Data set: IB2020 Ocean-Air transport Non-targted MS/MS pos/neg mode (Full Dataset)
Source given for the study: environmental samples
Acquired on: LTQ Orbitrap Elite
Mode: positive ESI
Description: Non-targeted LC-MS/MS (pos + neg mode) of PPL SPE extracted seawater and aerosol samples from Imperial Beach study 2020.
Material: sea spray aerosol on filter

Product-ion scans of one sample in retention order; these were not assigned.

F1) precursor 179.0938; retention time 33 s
72.946 <29>
84.009 <30>
84.947 <27>
115.850 <30>
123.080 <46>
127.088 <27>
133.065 <51>
133.101 <100>
137.059 <64>
137.082 <98>
147.150 <26>
151.038 <42>
151.075 <78>
151.111 <51>
151.165 <28>
161.060 <37>
161.096 <51>

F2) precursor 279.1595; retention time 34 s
50.920 <3>
53.082 <2>
66.932 <3>
71.071 <2>
90.976 <3>
136.872 <2>
142.967 <13>
152.036 <3>
219.098 <4>
235.129 <4>
243.065 <3>
279.156 <100>

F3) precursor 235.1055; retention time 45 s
111.053 <19>
113.963 <5>
131.974 <9>
151.039 <49>
217.123 <4>
217.159 <3>
235.107 <100>

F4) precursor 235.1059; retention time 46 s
111.053 <16>
113.963 <4>
131.974 <6>
151.039 <50>
235.106 <100>

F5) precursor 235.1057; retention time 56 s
111.053 <15>
151.039 <43>
207.053 <3>
217.121 <2>
235.106 <100>

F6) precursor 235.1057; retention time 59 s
111.053 <18>
151.039 <49>
207.053 <6>
217.159 <2>
235.106 <100>

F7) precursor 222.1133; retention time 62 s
162.090 <3>
163.039 <2>
176.071 <1>
176.106 <8>
178.123 <1>
204.065 <1>
204.101 <24>
222.112 <100>

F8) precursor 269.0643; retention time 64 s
103.858 <3>
104.009 <3>
109.064 <4>
118.087 <5>
122.146 <4>
179.069 <7>
181.973 <3>
223.060 <7>
225.073 <7>
251.053 <10>
269.062 <100>

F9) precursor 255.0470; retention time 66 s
84.941 <6>
105.944 <4>
127.081 <5>
165.052 <12>
191.022 <5>
211.057 <8>
227.052 <4>
237.072 <13>
237.126 <7>
255.046 <100>

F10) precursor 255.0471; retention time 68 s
59.055 <3>
78.008 <3>
157.010 <4>
165.052 <11>
190.985 <4>
195.100 <4>
211.057 <6>
237.073 <13>
240.150 <3>
255.047 <100>

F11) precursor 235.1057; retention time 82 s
111.053 <19>
151.039 <48>
175.075 <2>
217.013 <5>
217.122 <2>
235.106 <100>

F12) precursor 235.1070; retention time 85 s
111.053 <17>
151.039 <45>
217.013 <6>
217.122 <2>
235.106 <100>

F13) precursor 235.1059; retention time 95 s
111.053 <18>
151.039 <47>
217.013 <6>
217.121 <3>
235.105 <100>

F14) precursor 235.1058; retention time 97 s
111.053 <17>
151.039 <49>
217.013 <7>
217.159 <2>
235.106 <100>

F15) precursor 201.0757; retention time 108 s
72.063 <1>
74.063 <1>
82.088 <1>
83.049 <3>
95.049 <3>
97.065 <2>
99.044 <15>
101.024 <2>
111.044 <2>
113.060 <3>
123.044 <3>
129.033 <1>
136.134 <1>
137.060 <9>
139.076 <1>
141.054 <9>
142.096 <1>
143.033 <2>
155.070 <25>
159.117 <2>
165.054 <6>
173.024 <3>
173.059 <3>
173.096 <4>
177.070 <1>
183.065 <6>
201.074 <100>

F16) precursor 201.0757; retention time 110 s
60.984 <1>
66.886 <1>
83.049 <3>
95.048 <2>
97.064 <3>
98.978 <2>
99.044 <15>
101.022 <2>
109.064 <3>
112.883 <1>
113.059 <3>
114.141 <2>
125.059 <2>
127.075 <2>
129.070 <1>
137.059 <9>
141.054 <9>
143.033 <3>
145.065 <2>
155.070 <25>
165.054 <5>
169.049 <2>
173.059 <4>
173.095 <3>
183.065 <9>
189.977 <1>
201.073 <100>

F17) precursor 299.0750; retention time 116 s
63.063 <1>
139.037 <1>
149.947 <1>
151.036 <1>
153.053 <1>
155.031 <3>
162.873 <1>
165.053 <1>
169.047 <1>
184.055 <1>
185.086 <1>
193.084 <1>
197.041 <4>
209.042 <1>
209.078 <3>
211.057 <2>
221.032 <1>
237.074 <5>
239.051 <2>
241.032 <2>
253.069 <10>
255.083 <4>
267.046 <1>
281.062 <11>
281.097 <3>
299.073 <100>

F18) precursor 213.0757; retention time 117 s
79.054 <5>
93.069 <3>
95.085 <4>
96.123 <3>
99.043 <3>
107.085 <4>
109.065 <7>
111.044 <7>
111.137 <3>
121.064 <6>
125.059 <7>
135.043 <6>
137.059 <3>
139.075 <8>
149.059 <10>
151.074 <10>
153.055 <26>
153.090 <6>
167.034 <3>
167.070 <53>
171.065 <3>
177.054 <9>
181.047 <4>
185.058 <5>
185.081 <4>
185.095 <3>
195.065 <35>
213.073 <100>

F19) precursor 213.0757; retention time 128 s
79.054 <5>
81.070 <5>
99.043 <9>
109.064 <6>
111.043 <11>
121.064 <14>
123.080 <6>
125.059 <7>
135.044 <7>
139.038 <5>
139.075 <12>
149.059 <16>
149.096 <6>
151.074 <10>
153.054 <40>
153.090 <6>
153.102 <8>
167.070 <100>
167.106 <5>
167.117 <4>
171.064 <6>
177.053 <7>
177.091 <6>
181.048 <5>
185.080 <8>
195.065 <61>
195.101 <6>
213.073 <97>

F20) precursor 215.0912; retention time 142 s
62.927 <2>
81.070 <4>
95.049 <2>
95.085 <4>
97.064 <4>
99.044 <6>
109.065 <7>
111.044 <4>
113.059 <3>
125.060 <2>
129.054 <2>
137.060 <5>
151.075 <16>
155.033 <4>
155.070 <14>
157.049 <4>
159.080 <4>
169.050 <2>
169.085 <23>
179.070 <11>
187.039 <5>
187.075 <7>
187.111 <5>
197.080 <16>
197.097 <5>
197.172 <5>
205.063 <2>
215.088 <100>

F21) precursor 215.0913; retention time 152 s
81.070 <9>
95.049 <5>
99.044 <17>
107.085 <5>
109.064 <16>
111.044 <7>
115.039 <17>
123.080 <6>
127.075 <5>
133.033 <5>
133.065 <5>
137.059 <31>
141.054 <8>
143.049 <4>
151.075 <41>
155.070 <100>
157.049 <10>
159.080 <4>
165.055 <18>
169.085 <45>
173.096 <4>
179.070 <31>
183.065 <11>
187.039 <7>
187.073 <10>
187.112 <5>
197.081 <23>
215.089 <88>

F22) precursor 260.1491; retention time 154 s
53.994 <31>
54.036 <30>
70.988 <28>
99.043 <33>
103.108 <34>
107.907 <31>
129.055 <38>
179.069 <47>
225.076 <100>
242.118 <51>
243.085 <85>
254.232 <38>

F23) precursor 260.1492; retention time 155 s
61.954 <36>
100.137 <44>
110.105 <37>
124.993 <33>
151.075 <41>
151.185 <34>
161.024 <37>
172.050 <43>
207.064 <37>
225.076 <100>
225.113 <85>
227.964 <75>
232.061 <85>
232.100 <61>
242.080 <58>
242.119 <55>
243.086 <100>

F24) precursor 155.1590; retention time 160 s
91.054 <16>
92.060 <27>
109.064 <4>
121.098 <73>
155.159 <100>

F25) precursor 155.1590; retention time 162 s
91.054 <16>
92.060 <28>
121.098 <74>
155.159 <100>

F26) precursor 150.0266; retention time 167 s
122.031 <3>
150.026 <100>

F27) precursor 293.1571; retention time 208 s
105.033 <5>
171.120 <90>
233.079 <4>
247.095 <6>
249.109 <9>
275.091 <6>
275.123 <6>
275.151 <4>
293.159 <100>

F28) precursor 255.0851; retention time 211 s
195.062 <100>
237.111 <6>
255.083 <46>

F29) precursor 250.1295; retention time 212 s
62.019 <33>
106.065 <28>
149.188 <14>
164.831 <15>
173.082 <18>
173.919 <15>
175.078 <25>
183.027 <16>
190.051 <31>
190.087 <30>
204.066 <28>
204.103 <29>
204.111 <32>
218.046 <34>
218.083 <25>
218.117 <25>
222.077 <15>
222.122 <16>
227.001 <18>
232.062 <38>
232.096 <100>
232.130 <56>
232.169 <18>
245.010 <17>
248.259 <15>

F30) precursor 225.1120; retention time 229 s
99.044 <2>
109.065 <4>
111.044 <2>
119.085 <3>
123.080 <2>
135.080 <2>
137.059 <3>
137.096 <3>
141.054 <3>
147.080 <4>
149.059 <2>
151.075 <4>
153.054 <2>
161.096 <6>
165.054 <5>
165.091 <10>
167.070 <2>
179.070 <7>
179.106 <13>
183.065 <2>
183.101 <3>
189.091 <5>
193.086 <3>
197.081 <3>
207.065 <5>
207.101 <23>
207.136 <2>
225.110 <100>

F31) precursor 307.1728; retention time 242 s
185.136 <100>
186.140 <8>
307.173 <79>

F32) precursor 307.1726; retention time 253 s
185.136 <100>
186.140 <7>
307.173 <82>

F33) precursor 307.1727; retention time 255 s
185.136 <100>
307.173 <96>

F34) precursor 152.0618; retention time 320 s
103.054 <1>
127.054 <1>
145.065 <2>
146.068 <1>
150.046 <1>
152.062 <100>

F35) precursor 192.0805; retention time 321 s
169.064 <42>
192.081 <100>

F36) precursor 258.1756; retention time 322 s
58.934 <13>
68.064 <12>
93.986 <13>
106.030 <13>
106.140 <13>
122.979 <15>
152.059 <24>
167.083 <55>
168.088 <75>
169.091 <100>
186.967 <13>
192.958 <13>
214.040 <27>
220.058 <22>
242.036 <24>
255.022 <24>

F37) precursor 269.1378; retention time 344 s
95.085 <9>
99.044 <8>
101.059 <11>
123.080 <13>
125.059 <64>
127.075 <12>
129.055 <11>
137.059 <8>
139.075 <100>
141.091 <13>
163.112 <9>
165.090 <10>
177.091 <12>
191.106 <16>
195.101 <9>
205.087 <9>
205.122 <16>
209.080 <11>
209.116 <19>
219.101 <8>
223.131 <18>
233.117 <21>
233.152 <8>
237.111 <16>
241.122 <8>
251.126 <39>
251.162 <8>
269.135 <87>

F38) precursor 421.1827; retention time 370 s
165.090 <2>
191.068 <2>
193.083 <2>
203.106 <2>
219.099 <2>
221.078 <3>
223.093 <3>
233.114 <2>
235.093 <2>
237.073 <3>
237.109 <3>
249.108 <3>
251.089 <4>
265.103 <2>
277.103 <2>
277.142 <2>
317.134 <3>
317.170 <3>
333.168 <2>
359.181 <3>
361.162 <5>
375.140 <2>
377.155 <2>
377.191 <6>
389.156 <4>
403.171 <2>
403.209 <2>
421.180 <100>

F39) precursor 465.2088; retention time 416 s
195.062 <4>
205.084 <5>
211.057 <3>
223.093 <5>
235.093 <4>
235.131 <4>
237.072 <4>
237.109 <5>
249.109 <4>
251.088 <5>
251.124 <5>
253.104 <4>
265.104 <4>
277.141 <3>
279.119 <4>
281.098 <3>
281.133 <4>
291.118 <4>
291.155 <4>
295.115 <4>
307.150 <4>
335.145 <3>
347.182 <5>
361.159 <5>
361.197 <6>
405.186 <3>
447.232 <3>
465.205 <100>

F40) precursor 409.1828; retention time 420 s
137.057 <3>
179.068 <3>
181.083 <4>
193.083 <3>
195.099 <3>
209.078 <3>
223.094 <5>
225.072 <4>
237.109 <7>
239.087 <3>
251.124 <4>
253.103 <4>
277.141 <3>
279.119 <3>
281.097 <3>
291.155 <4>
293.134 <3>
295.116 <5>
295.150 <4>
305.134 <4>
305.170 <8>
309.128 <3>
349.159 <7>
349.197 <3>
365.191 <3>
373.159 <3>
377.154 <4>
409.180 <100>

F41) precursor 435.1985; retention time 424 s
165.090 <3>
179.069 <3>
193.085 <3>
205.085 <2>
209.079 <2>
219.100 <2>
221.117 <3>
223.095 <5>
233.118 <2>
235.094 <4>
237.109 <2>
239.090 <3>
247.131 <2>
249.110 <5>
263.125 <3>
265.105 <2>
277.143 <3>
307.081 <2>
319.153 <2>
331.151 <3>
331.189 <5>
347.183 <3>
375.177 <6>
375.214 <3>
391.210 <5>
403.171 <3>
417.228 <3>
435.193 <100>

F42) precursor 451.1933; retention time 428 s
151.074 <27>
179.068 <28>
179.105 <27>
193.083 <27>
207.099 <27>
209.077 <32>
221.077 <28>
221.114 <31>
223.094 <40>
225.072 <32>
235.092 <27>
237.109 <37>
239.088 <42>
249.108 <38>
251.125 <37>
253.104 <47>
267.119 <34>
279.119 <43>
295.114 <32>
305.171 <27>
347.143 <36>
347.180 <100>
349.161 <28>
363.175 <28>
391.170 <59>
391.208 <32>
407.201 <44>
419.162 <28>

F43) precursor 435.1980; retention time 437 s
95.086 <3>
99.044 <3>
151.076 <3>
177.089 <3>
193.084 <4>
207.100 <3>
209.078 <5>
219.100 <3>
221.117 <3>
223.094 <3>
233.117 <4>
235.094 <4>
235.132 <3>
239.089 <3>
249.110 <4>
251.089 <4>
253.105 <3>
263.125 <3>
317.173 <3>
331.150 <6>
331.187 <4>
333.167 <3>
347.217 <3>
375.177 <7>
375.213 <3>
391.208 <5>
403.170 <4>
435.192 <100>

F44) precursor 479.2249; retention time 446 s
125.877 <4>
191.106 <4>
209.079 <5>
221.115 <4>
223.094 <5>
249.108 <6>
251.088 <5>
251.126 <6>
263.125 <5>
265.105 <6>
265.141 <5>
267.119 <5>
277.140 <5>
279.120 <5>
291.154 <5>
293.136 <4>
307.151 <4>
309.130 <4>
323.110 <4>
335.146 <3>
347.182 <4>
361.194 <5>
363.177 <4>
365.155 <4>
375.177 <4>
375.213 <5>
419.202 <4>
479.222 <100>

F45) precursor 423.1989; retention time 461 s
123.042 <3>
181.084 <3>
193.084 <4>
195.062 <3>
207.099 <3>
209.078 <5>
221.115 <4>
223.093 <4>
225.111 <3>
235.094 <4>
235.129 <4>
237.109 <6>
239.088 <4>
249.110 <3>
251.125 <4>
253.105 <3>
265.105 <4>
277.140 <3>
279.120 <3>
291.157 <3>
293.136 <3>
305.171 <4>
319.151 <4>
319.187 <6>
363.179 <6>
363.214 <4>
379.207 <3>
423.194 <100>

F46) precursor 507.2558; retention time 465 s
74.985 <5>
152.028 <6>
163.075 <5>
193.085 <7>
221.115 <7>
233.116 <6>
235.095 <8>
239.088 <5>
249.111 <7>
261.209 <5>
263.126 <10>
265.104 <7>
267.121 <5>
277.143 <5>
279.121 <9>
279.157 <8>
291.120 <5>
291.157 <8>
309.130 <8>
319.151 <5>
335.183 <7>
349.161 <9>
368.841 <5>
391.210 <5>
403.210 <9>
447.194 <8>
463.269 <9>
507.262 <100>

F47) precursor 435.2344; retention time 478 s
109.064 <4>
139.074 <4>
151.112 <3>
163.111 <3>
193.084 <5>
207.099 <4>
209.078 <4>
221.115 <4>
223.094 <5>
235.092 <3>
235.131 <4>
237.110 <4>
249.109 <6>
249.147 <3>
253.101 <4>
263.126 <4>
265.104 <3>
265.142 <4>
281.100 <4>
293.136 <4>
321.168 <3>
331.188 <7>
375.176 <6>
375.214 <6>
391.205 <6>
403.170 <4>
417.262 <4>
435.240 <100>

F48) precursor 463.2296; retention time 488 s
123.080 <5>
139.075 <4>
141.054 <3>
149.096 <3>
151.075 <4>
163.074 <4>
165.090 <4>
179.070 <4>
193.083 <5>
221.116 <5>
223.095 <4>
237.110 <5>
239.088 <5>
247.131 <4>
249.111 <4>
251.089 <4>
251.125 <4>
277.141 <5>
279.120 <4>
291.156 <8>
307.115 <3>
319.152 <3>
333.168 <4>
359.182 <4>
359.218 <4>
375.215 <4>
419.243 <5>
463.225 <100>

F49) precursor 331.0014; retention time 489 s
98.984 <100>
116.994 <13>
174.992 <9>
176.989 <17>

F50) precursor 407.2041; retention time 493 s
123.080 <3>
135.116 <3>
151.074 <3>
165.127 <2>
179.068 <3>
181.084 <3>
195.063 <3>
195.099 <3>
205.121 <3>
207.098 <3>
219.098 <3>
221.115 <3>
223.093 <3>
235.130 <4>
237.109 <4>
249.145 <2>
263.126 <3>
279.120 <3>
293.135 <3>
303.193 <5>
319.188 <2>
347.182 <5>
347.219 <4>
363.213 <3>
371.181 <3>
375.176 <4>
389.230 <3>
407.201 <100>

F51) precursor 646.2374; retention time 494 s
50.981 <6>
213.112 <70>
227.128 <100>
264.040 <45>
282.051 <12>
291.050 <7>
302.060 <8>
306.054 <8>
320.067 <24>
402.106 <45>
416.121 <24>
458.134 <78>
472.149 <20>
476.143 <18>
509.923 <10>
